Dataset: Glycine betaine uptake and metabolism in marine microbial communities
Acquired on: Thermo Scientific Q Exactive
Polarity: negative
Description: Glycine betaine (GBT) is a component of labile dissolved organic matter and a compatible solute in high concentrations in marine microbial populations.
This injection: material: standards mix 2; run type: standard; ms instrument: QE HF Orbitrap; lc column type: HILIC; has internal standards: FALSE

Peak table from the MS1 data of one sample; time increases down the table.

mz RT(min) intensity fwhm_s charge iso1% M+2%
131.0354 12.34 5.8e5 3 - - -
80.9156 12.34 1.2e5 12 - - -
214.0484 12.38 2.1e5 11 - - -
60.9740 12.38 1.8e5 21 - - -
117.9277 12.38 1.2e5 8 - - -
346.8722 12.39 1.2e5 7 - - -
125.8988 12.39 8.1e4 9 - - -
134.9809 12.41 3.1e5 39 - - -
132.0293 12.41 2.2e5 11 - - -
145.0511 12.42 7.9e5 6 - - -
65.0134 12.42 7.9e5 6 - - -
91.0290 12.42 7.2e5 6 - - -
148.0508 12.42 4.4e5 7 - - -
136.0507 12.42 4.1e5 9 - - -
108.0192 12.42 2.1e5 6 - - -
138.0664 12.42 1.6e5 6 - - -
125.0346 12.42 1.5e5 7 - - -
149.0460 12.42 1.4e5 6 - - -
131.0354 12.44 5.9e5 4 - - -
130.0401 12.44 5.1e5 7 - - -
121.0509 12.44 4.8e5 8 - - -
133.0510 12.44 3.7e5 20 - - -
186.0780 12.44 2.5e5 6 - - -
121.0397 12.44 2.0e5 23 - - -
124.0506 12.44 1.9e5 6 - - -
162.0665 12.44 1.8e5 6 - - -
147.0667 12.44 1.8e5 6 - - -
184.9374 12.44 1.3e5 13 - - -
115.0026 12.44 1.0e5 15 - - -
129.0547 12.44 9.6e4 7 - - -
188.9538 12.45 1.3e5 6 - - -
191.9752 12.47 2.0e5 89 - - -
72.9920 12.47 1.5e5 18 - - -
60.9788 12.50 2.7e5 15 - - -
238.9486 12.50 1.2e5 7 - - -
74.0317 12.53 2.6e5 12 - - -
116.9334 12.53 1.6e5 39 - - -
103.0026 12.53 1.0e5 7 - - -
61.1145 12.55 8.3e5 65 - - -
61.0170 12.55 7.4e5 5 - - -
172.9762 12.55 3.5e5 21 - - -
139.0003 12.55 2.2e5 8 - - -
63.9995 12.55 1.3e5 7 - - -
60.9671 12.56 5.2e5 10 - - -
156.9985 12.58 5.4e5 9 - - -
147.0290 12.58 3.6e5 16 - - -
788.9306 12.58 1.4e5 6 - - -
558.0649 12.59 8.0e5 11 - - -
145.0133 12.59 1.1e5 7 - - -
61.0270 12.61 3.2e5 19 - - -
213.0730 12.61 1.7e5 35 - - -
207.9768 12.62 2.0e5 15 - - -
125.8988 12.62 1.1e5 9 - - -
161.0449 12.67 3.5e5 25 - - -
63.9995 12.67 1.5e5 6 - - -
210.0591 12.67 1.1e5 10 - - -
92.0242 12.68 5.3e5 11 - - -
60.9731 12.68 1.7e5 6 - - -
61.0060 12.68 1.5e5 6 - - -
109.9409 12.68 1.2e5 22 - - -
179.0557 12.68 1.2e5 8 - - -
134.0462 12.68 1.1e5 15 - - -
177.0775 12.70 2.6e5 12 - - -
363.0790 12.70 2.3e5 16 - - -
138.0663 12.70 2.1e5 16 - - -
116.9334 12.70 1.5e5 9 - - -
61.0368 12.70 1.4e5 7 - - -
121.0396 12.72 1.9e5 4 - - -
228.0022 12.72 1.9e5 18 - - -
215.0740 12.72 1.6e5 17 - - -
96.0080 12.72 1.4e5 20 - - -
199.1698 12.72 1.3e5 11 - - -
249.9702 12.72 1.2e5 11 - - -
60.8696 12.73 7.3e5 6 - - -
96.0556 12.73 1.1e5 12 - - -
61.0108 12.75 1.6e5 7 - - -
80.0106 12.75 1.1e5 15 - - -
302.5339 12.76 7.2e5 10 2 27 -
74.0235 12.76 1.8e5 11 - - -
152.0457 12.76 1.0e5 7 - - -
72.9919 12.78 1.5e5 12 - - -
89.0232 12.78 1.5e5 31 - - -
628.0454 12.78 1.4e5 6 - - -
60.9571 12.79 2.9e5 7 - - -
130.0401 12.81 6.0e5 12 - - -
90.0086 12.81 3.5e5 8 - - -
162.0665 12.81 3.3e5 11 - - -
144.0558 12.81 2.8e5 11 - - -
198.0781 12.81 2.6e5 10 - - -
172.0623 12.81 2.4e5 11 - - -
146.0715 12.81 2.2e5 6 - - -
93.0083 12.81 2.0e5 11 - - -
213.0886 12.81 1.8e5 10 - - -
202.0731 12.81 1.7e5 25 - - -
216.0887 12.81 1.6e5 11 - - -
61.0045 12.84 2.1e5 10 - - -
78.9579 12.84 1.5e5 23 - - -
60.9666 12.85 4.5e5 7 - - -
168.9901 12.85 2.2e5 13 - - -
60.9785 12.85 1.6e5 18 - - -
267.0481 12.85 1.5e5 14 - - -
181.0137 12.85 1.4e5 6 - - -
72.0079 12.85 1.2e5 6 - - -
60.9781 12.87 1.6e5 15 - - -
166.0536 12.87 1.4e5 22 - - -
96.9687 12.88 5.9e5 103 - - -
60.9671 12.88 3.5e5 7 - - -
284.2680 12.88 1.2e5 15 - - -
88.0028 12.92 1.4e5 29 - - -
111.0189 12.93 1.7e5 35 - - -
230.9673 12.93 1.3e5 13 - - -
116.9334 12.96 1.4e5 26 - - -
214.9336 12.98 1.2e5 6 - - -
94.9919 12.99 3.8e5 45 - - -
103.0026 12.99 2.9e5 13 - - -
133.9841 12.99 2.5e5 55 - - -
184.0068 12.99 1.2e5 19 - - -
60.8696 13.01 7.2e5 7 - - -
131.0354 13.01 4.8e5 4 - - -
116.0244 13.01 1.6e5 11 - - -
74.0235 13.01 1.5e5 6 - - -
172.0623 13.01 1.4e5 10 - - -
68.0130 13.02 6.2e5 6 - - -
122.0349 13.02 5.3e5 5 - - -
82.0287 13.02 5.0e5 4 - - -
81.0446 13.02 4.0e5 5 - - -
123.0553 13.02 3.9e5 6 - - -
124.0506 13.02 3.4e5 7 - - -
125.0346 13.02 2.6e5 7 - - -
192.9719 13.02 2.0e5 37 - - -
134.0713 13.02 2.0e5 4 - - -
245.9137 13.02 1.4e5 7 - - -
115.0026 13.02 1.4e5 35 - - -
199.1699 13.02 1.2e5 6 - - -
184.0623 13.02 1.0e5 4 - - -
227.9994 13.04 1.9e5 19 - - -
80.0106 13.04 1.6e5 17 - - -
291.1090 13.05 3.8e5 9 - - -
60.9668 13.09 4.2e5 15 - - -
87.0440 13.09 2.9e5 10 - - -
214.0801 13.09 1.4e5 22 - - -
138.0663 13.10 2.3e5 15 - - -
61.9982 13.10 2.3e5 6 - - -
94.9919 13.12 5.2e5 30 - - -
177.0776 13.12 2.3e5 18 - - -
146.0715 13.12 1.9e5 21 - - -
272.9246 13.12 1.7e5 36 - - -
133.0133 13.13 6.6e5 16 - - -
190.9744 13.13 4.6e5 55 - - -
96.0080 13.13 1.6e5 27 - - -
63.9995 13.13 1.6e5 5 - - -
180.9575 13.13 1.5e5 34 - - -
184.9374 13.15 1.9e5 30 - - -
105.9348 13.15 1.6e5 35 - - -
174.9737 13.15 1.2e5 17 - - -
210.0591 13.15 1.1e5 6 - - -
60.8696 13.16 7.4e5 18 - - -
148.9610 13.16 5.2e5 40 - - -
60.9782 13.16 2.3e5 27 - - -
238.9487 13.16 2.0e5 27 - - -
188.9539 13.16 1.5e5 18 - - -
107.0372 13.16 1.4e5 8 - - -
155.9996 13.16 1.3e5 33 - - -
82.0287 13.18 5.2e5 6 - - -
134.0350 13.18 5.2e5 6 - - -
150.0665 13.18 4.0e5 10 - - -
87.0076 13.18 2.2e5 50 - - -
93.0083 13.18 2.0e5 10 - - -
137.0347 13.18 1.7e5 15 - - -
60.7634 13.18 1.5e5 8 - - -
166.0615 13.18 1.3e5 13 - - -
133.0510 13.19 4.9e5 6 - - -
66.0086 13.19 4.0e5 12 - - -
110.0348 13.19 3.2e5 10 - - -
65.9972 13.19 2.8e5 14 - - -
97.0396 13.19 2.1e5 18 - - -
99.0189 13.19 2.0e5 6 - - -
110.0430 13.19 2.0e5 14 - - -
74.0235 13.19 1.8e5 24 - - -
120.0557 13.21 6.0e5 6 - - -
130.0401 13.21 5.6e5 6 - - -
171.0669 13.21 4.9e5 11 - - -
61.0269 13.21 2.9e5 21 - - -
157.0512 13.22 7.5e5 7 - - -
131.0354 13.22 7.5e5 6 - - -
163.0617 13.22 6.9e5 6 - - -
105.0447 13.22 6.7e5 6 - - -
121.0509 13.22 5.9e5 7 - - -
159.0668 13.22 5.8e5 10 - - -
118.0400 13.22 5.5e5 10 - - -
147.0667 13.22 4.0e5 8 - - -
186.0780 13.22 3.9e5 11 - - -
189.0777 13.22 3.7e5 20 - - -
144.0558 13.22 3.1e5 7 - - -
172.0622 13.22 2.5e5 9 - - -
121.0397 13.22 2.2e5 13 - - -
190.0730 13.22 2.0e5 17 - - -
216.0889 13.22 1.9e5 16 - - -
160.0509 13.22 1.6e5 4 - - -
150.0300 13.22 7.8e4 9 - - -
